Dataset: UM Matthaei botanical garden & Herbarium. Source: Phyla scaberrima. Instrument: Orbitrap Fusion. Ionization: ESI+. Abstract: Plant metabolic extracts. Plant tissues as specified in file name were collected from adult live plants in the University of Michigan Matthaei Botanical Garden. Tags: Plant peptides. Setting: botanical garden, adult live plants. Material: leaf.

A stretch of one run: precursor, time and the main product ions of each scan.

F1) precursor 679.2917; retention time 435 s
strong (>30%): 679.291 399.170
medium (5-30%): 281.129 551.244
weak (<5%): 327.112 647.262

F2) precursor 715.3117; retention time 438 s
strong (>30%): 715.311 435.191 281.128
medium (5-30%): 403.164 279.112 434.180
weak (<5%): 683.286 331.108 651.258 144.081

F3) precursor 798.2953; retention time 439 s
strong (>30%): 347.175 184.074 247.123 391.166 798.291
medium (5-30%): 753.271 349.154 771.287 625.227 361.100 321.160 377.149 351.171 347.084 375.116 276.090 381.127 727.292 291.113 393.127 289.096 607.211

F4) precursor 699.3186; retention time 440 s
strong (>30%): 419.196
medium (5-30%): 699.316 281.128 333.124

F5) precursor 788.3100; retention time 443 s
strong (>30%): 184.073 611.271 714.236 449.171
medium (5-30%): 593.262 643.236 788.310 282.132 655.259 185.077 670.249 561.228 324.116 281.127 685.344 283.135 422.178 421.174 571.469 329.128 345.123 625.226

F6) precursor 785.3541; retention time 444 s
strong (>30%): 281.128 184.073
medium (5-30%): 185.077

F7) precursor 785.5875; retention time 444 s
strong (>30%): 281.128 184.073
medium (5-30%): 785.587 185.077 711.281

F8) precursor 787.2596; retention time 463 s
strong (>30%): 184.073
medium (5-30%): 351.134 787.264 185.077 693.234 743.270 711.244
weak (<5%): 725.260 325.118 675.224

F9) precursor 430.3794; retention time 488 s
strong (>30%): 430.380 165.091
medium (5-30%): 164.083 205.122 166.094
weak (<5%): 163.111 177.091 71.086

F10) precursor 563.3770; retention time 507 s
strong (>30%): 177.088 207.099 253.141 223.130
medium (5-30%): 283.151 193.119 329.193
weak (<5%): 369.224 131.107

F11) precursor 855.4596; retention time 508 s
strong (>30%): 855.458 599.219 577.236 282.980
medium (5-30%): 283.017 300.990 595.247 617.233 313.274 317.179 335.257 184.074 595.473 746.194 264.969 573.485 341.020 597.735 469.536 425.520 201.007 221.900
